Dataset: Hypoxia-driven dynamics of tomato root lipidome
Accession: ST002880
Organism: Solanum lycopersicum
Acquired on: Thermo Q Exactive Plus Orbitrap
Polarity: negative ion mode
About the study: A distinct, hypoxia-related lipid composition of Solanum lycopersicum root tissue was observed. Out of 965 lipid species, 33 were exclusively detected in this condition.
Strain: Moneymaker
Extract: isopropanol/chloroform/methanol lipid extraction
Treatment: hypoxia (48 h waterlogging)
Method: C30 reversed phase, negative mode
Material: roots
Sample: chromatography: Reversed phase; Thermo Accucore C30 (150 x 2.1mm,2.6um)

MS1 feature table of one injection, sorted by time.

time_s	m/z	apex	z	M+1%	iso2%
1045	158.9091	8.1e4	-	-	-
1045	148.9379	8.0e4	-	-	-
1045	116.9237	6.4e4	-	-	-
1045	144.9281	5.6e4	-	-	-
1045	100.9446	5.0e4	-	-	-
1046	112.9449	1.8e5	-	-	-
1046	136.8904	1.8e5	-	-	-
1046	115.8786	8.9e4	-	-	-
1046	845.6108	8.1e4	1	26	-
1048	827.5897	2.7e5	1	42	14
1048	763.5495	1.2e5	1	62	-
1048	157.8999	1.1e5	-	-	-
1048	115.9158	7.6e4	-	-	-
1050	190.9204	8.7e4	-	-	-
1050	135.8935	7.1e4	-	-	-
1050	854.6283	5.4e4	-	-	-
1051	113.0233	2.5e5	-	-	-
1051	111.0074	6.9e4	-	-	-
1051	251.8852	5.0e4	-	-	-
1054	226.9780	4.8e5	-	-	-
1054	112.9458	1.8e5	-	-	-
1054	144.9161	6.8e4	-	-	-
1054	200.8506	6.0e4	-	-	-
1056	142.9278	5.1e5	-	-	-
1056	117.9177	4.4e5	-	-	-
1056	199.8503	2.3e5	-	-	-
1056	213.9101	2.2e5	1	16	-
1056	334.8546	1.4e5	-	-	-
1056	198.8637	6.2e4	-	-	-
1056	194.8530	5.0e4	-	-	-
1058	130.9277	2.8e5	-	-	-
1058	259.9006	2.5e5	-	-	-
1058	303.8985	1.9e5	1	25	-
1058	333.8559	1.2e5	-	-	-
1058	160.9344	1.1e5	-	-	-
1058	322.7976	9.3e4	-	-	-
1058	335.8561	9.2e4	-	-	-
1058	338.8576	7.8e4	-	-	-
1058	214.9088	6.7e4	-	-	-
1058	332.8552	6.2e4	-	-	-
1058	417.8757	6.0e4	-	-	-
1058	548.2991	5.1e4	-	-	-
1059	336.8557	1.7e5	-	-	-
1059	210.9159	1.3e5	-	-	-
1059	330.8569	1.2e5	-	-	-
1059	798.5652	6.9e4	1	55	-
1059	794.5703	5.4e4	-	-	-
1061	201.8584	1.2e5	-	-	-
1061	549.2975	1.0e5	-	-	-
1061	260.8991	7.9e4	-	-	-
1061	547.2966	7.9e4	-	-	-
1061	585.3778	6.5e4	-	-	-
1061	116.8858	6.1e4	-	-	-
1061	116.9236	5.8e4	-	-	-
1063	806.5913	8.4e4	1	74	-
1063	274.8959	7.0e4	-	-	-
1064	115.9594	1.0e5	-	-	-
1064	116.9681	6.4e4	-	-	-
1066	113.0230	2.5e5	-	-	-
1066	583.1361	9.3e4	-	-	-
1066	965.6410	6.7e4	1	97	-
1067	127.0387	1.0e5	-	-	-
1067	115.9235	1.0e5	-	-	-
1067	159.0392	8.5e4	-	-	-
1067	116.9314	7.1e4	-	-	-
1067	144.9793	5.7e4	-	-	-
1067	146.9302	5.3e4	-	-	-
1069	101.9323	4.8e5	1	8	-
1069	114.9327	4.7e5	-	-	-
1069	744.5552	1.7e5	1	42	-
1069	256.9063	1.2e5	-	-	-
1069	158.9811	1.1e5	-	-	-
1069	194.9292	9.1e4	-	-	-
1069	144.9284	5.9e4	-	-	-
1069	124.9901	5.8e4	-	-	-
1069	159.9818	5.5e4	-	-	-
1071	112.9803	2.1e5	-	-	-
1071	332.8265	1.2e5	-	-	-
1071	257.9084	1.1e5	-	-	-
1071	204.8819	6.1e4	-	-	-
1072	827.5895	1.6e5	1	32	-
1072	158.9107	6.0e4	-	-	-
1074	299.9191	5.9e4	-	-	-
1074	820.5870	5.0e4	1	47	-
1075	112.9460	1.6e5	-	-	-
1075	158.8920	6.4e4	-	-	-
1075	193.9307	5.0e4	-	-	-
1077	597.1887	2.8e5	-	-	-
1077	551.1987	2.4e5	1	42	-
1079	180.9725	1.2e5	-	-	-
1079	858.6234	8.7e4	1	50	-
1080	146.9222	2.4e5	-	-	-
1080	870.6238	5.0e4	-	-	-
1082	991.6575	2.0e5	1	51	-
1082	722.5557	9.1e4	1	41	-
1082	654.5679	8.4e4	1	45	-
1083	756.5550	1.9e5	1	45	-
1083	815.5902	9.6e4	1	63	-
1083	159.0393	9.0e4	-	-	-
1085	157.8999	1.0e5	-	-	-
1085	158.9677	1.0e5	-	-	-
1085	144.9162	5.1e4	-	-	-
1087	146.9218	2.6e5	-	-	-
1087	112.9445	1.6e5	-	-	-
1087	260.9162	6.1e4	-	-	-
1088	974.6240	3.6e5	1	64	30
1088	341.8573	2.5e5	-	-	-
1088	928.6344	1.8e5	1	63	-
1088	201.8584	1.5e5	-	-	-
1088	248.9603	1.2e5	-	-	-
1088	828.5766	9.0e4	1	49	-
1088	340.8595	8.4e4	-	-	-
1088	158.9083	8.2e4	-	-	-
1088	260.8990	7.0e4	-	-	-
1090	136.8904	3.8e5	-	-	-
1090	259.9006	2.7e5	-	-	-
1090	681.5120	2.0e5	1	32	-
1090	135.8936	1.4e5	-	-	-
1090	256.9062	1.3e5	-	-	-
1090	637.5050	8.7e4	-	-	-
1090	294.1794	8.2e4	1	21	-
1090	198.8637	6.8e4	-	-	-
1090	736.4223	5.9e4	-	-	-
1090	280.8983	5.5e4	-	-	-
1090	137.8906	5.1e4	-	-	-
1091	849.5886	1.8e5	1	60	-
1091	104.1722	8.6e4	-	-	-
1091	150.8884	6.5e4	-	-	-
1093	158.9679	1.1e5	-	-	-
1093	115.9150	8.9e4	-	-	-
1093	132.8990	6.5e4	-	-	-
1093	823.5727	5.7e4	-	-	-
1095	814.6401	7.4e4	1	62	-
1095	139.0388	5.4e4	-	-	-
1096	160.9728	5.1e5	-	-	-
1096	158.9812	1.1e5	-	-	-
1096	158.9095	9.0e4	-	-	-
1096	116.8857	5.4e4	-	-	-
1096	116.9310	5.1e4	-	-	-
1098	840.5761	5.2e5	1	48	-
1098	714.5074	1.7e5	1	41	-
1098	158.8919	5.4e4	-	-	-
1098	922.6387	5.1e4	-	-	-
1099	159.0398	8.8e4	-	-	-
1103	113.0237	1.6e5	-	-	-
1103	115.9606	8.4e4	-	-	-
1103	141.0546	5.5e4	-	-	-
1104	112.9975	1.2e5	-	-	-
1104	870.6229	1.1e5	1	53	-
1104	204.8819	7.1e4	-	-	-
1106	112.9444	1.7e5	-	-	-
1106	160.9344	1.2e5	-	-	-
1106	115.9237	9.7e4	-	-	-
1106	257.9083	9.0e4	-	-	-
1106	192.8896	8.6e4	-	-	-
1106	116.9314	7.1e4	-	-	-
1106	709.5627	6.8e4	-	-	-
1106	116.8861	6.1e4	-	-	-
1106	144.9284	6.1e4	-	-	-
1106	158.9833	6.0e4	-	-	-
1106	116.9228	5.7e4	-	-	-
1106	100.9446	5.4e4	-	-	-
1107	114.9327	5.0e5	-	-	-
1107	101.9323	4.9e5	-	-	-
1107	145.9301	3.8e5	-	-	-
1107	130.9277	2.6e5	-	-	-
1107	134.9206	1.5e5	-	-	-
1107	333.8559	9.9e4	-	-	-
1107	158.8919	8.9e4	-	-	-
1107	304.8985	5.2e4	-	-	-
1107	144.9798	4.9e4	-	-	-
1109	162.8924	2.6e5	1	13	-
1109	118.9351	1.7e5	-	-	-
1109	336.8556	1.6e5	-	-	-
1109	334.8546	1.2e5	-	-	-
1109	158.9682	1.1e5	-	-	-
1109	115.8789	9.5e4	-	-	-
1109	322.7977	6.1e4	-	-	-
1111	828.5761	3.5e5	1	48	18
1111	187.8880	1.5e5	-	-	-
1111	101.9227	1.4e5	-	-	-
1111	330.8568	1.2e5	-	-	-
1111	332.8265	1.1e5	-	-	-
1111	206.8826	9.3e4	-	-	-
1111	338.8575	7.7e4	-	-	-
1111	820.6073	7.0e4	-	-	-
1111	884.6390	4.9e4	-	-	-
1112	842.5897	1.2e5	1	59	-
1114	112.9453	1.8e5	-	-	-
1114	112.9977	8.5e4	-	-	-
1114	159.0412	6.0e4	-	-	-
1116	782.5702	1.2e5	1	41	-
1117	342.8549	2.5e5	-	-	-
1117	146.9222	2.4e5	-	-	-
1120	248.9602	1.5e5	-	-	-
1120	112.9975	7.1e4	-	-	-
1122	709.5627	6.2e4	1	49	-
1124	127.0388	1.1e5	-	-	-
1124	676.5562	6.5e4	-	-	-
1124	906.6444	6.3e4	-	-	-
